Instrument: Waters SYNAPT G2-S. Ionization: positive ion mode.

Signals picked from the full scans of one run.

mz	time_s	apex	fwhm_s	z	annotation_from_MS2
622.0512	525	1.6e4	21	3
695.4225	525	1.6e4	17	-
636.7252	525	1.4e4	26	3
581.3836	525	1.3e4	17	-
698.4533	525	1.2e4	12	-
505.3029	525	8.3e3	21	-
827.5251	525	8.2e3	30	-
718.4378	525	6.8e3	21	-
159.1381	525	5.5e3	65	-
124.9644	525	3.2e3	105	-
288.1910	525	2.4e3	25	-
625.3751	525	2.2e3	42	-
310.2035	525	2.2e3	25	-
665.4227	530	8.5e4	17	-
760.4829	530	3.6e4	14	2
578.3573	530	2.8e4	35	-
782.4963	530	2.7e4	16	2
662.9450	530	2.4e4	14	-
644.4122	530	2.3e4	21	-
592.6993	530	2.1e4	26	3
651.3978	530	1.8e4	25	2
607.7091	530	1.5e4	21	-
656.4090	530	1.2e4	17	-
673.9124	530	1.0e4	26	2
591.3775	530	9.7e3	16	-
780.0177	530	8.8e3	14	-
670.7481	530	7.5e3	26	-
799.4939	530	4.0e3	39	-
496.3383	534	5.5e6	17	-	LPC 16:0, C24H50NO7P [M+H]+
518.3193	534	9.2e5	17	1	C24H50NNaO7P+
184.0732	534	6.8e4	34	-
104.1070	534	5.5e4	12	-
621.3965	534	4.6e4	18	2
738.4697	534	3.7e4	12	-
833.5306	534	1.5e4	12	-
526.8384	534	1.3e4	12	-
641.3975	534	7.7e3	30	3
669.4187	534	7.2e3	18	-
725.4446	534	6.1e3	26	-
599.3835	539	6.4e4	14	1
694.4431	539	6.0e4	14	-
716.4565	539	3.7e4	18	2
789.5037	539	2.3e4	14	-
534.3311	539	2.2e4	18	-
691.9664	539	1.9e4	14	-
597.3724	539	1.5e4	35	-
563.3471	539	1.4e4	21	-
612.0476	539	1.3e4	23	3
626.7213	539	1.0e4	18	-
627.3923	539	7.3e3	30	-
607.8727	539	6.6e3	23	-
547.3497	539	6.6e3	30	-
675.7525	539	6.0e3	23	-
522.3530	542	2.6e6	17	-
544.3350	542	3.8e5	17	-	C26H52NO7P [M+Na]+
767.4901	542	2.8e4	17	2
765.0112	542	1.0e4	23	-
583.0307	542	1.0e4	21	-
660.7450	542	7.4e3	39	3
646.0702	542	7.1e3	21	3
700.4482	542	3.5e3	21	-
628.4046	547	4.8e4	12	-
650.4170	547	4.2e4	16	2
723.4631	547	4.0e4	16	2
745.4772	547	2.5e4	16	1
631.3950	547	1.1e4	16	-
721.4856	547	1.1e4	17	-
658.4067	547	1.0e4	55	-
678.4377	547	6.0e3	21	-
735.4871	547	5.1e3	30	-
689.4190	547	4.9e3	21	-
695.1041	547	4.8e3	25	-
815.5106	551	3.9e4	21	-
701.4514	551	3.6e4	21	-
771.4820	551	3.4e4	12	-
796.5100	551	1.8e4	17	2
636.3943	551	1.2e4	64	2
687.4263	551	1.1e4	51	-
614.3796	551	9.0e3	17	-
710.4379	551	8.9e3	64	-
704.4290	551	3.1e3	21	-
205.1434	551	2.7e3	51	-
683.4309	555	1.8e5	16	1
727.4556	555	6.9e4	16	1
679.4404	555	3.2e4	16	-
752.4839	555	1.9e4	26	1
774.4960	555	1.7e4	25	2
758.4775	555	6.1e3	21	-
651.0742	555	5.1e3	34	-
713.4366	555	4.9e3	30	-
742.4625	555	4.8e3	21	-
618.3796	555	3.7e3	46	-
464.3069	560	1.2e4	21	-
825.5330	560	8.8e3	26	-
708.4522	563	2.1e4	39	-
621.3868	563	9.7e3	35	-
688.4247	563	9.3e3	47	-
643.3976	563	8.0e3	18	2
731.4744	563	7.7e3	30	-
803.5141	563	7.2e3	42	-
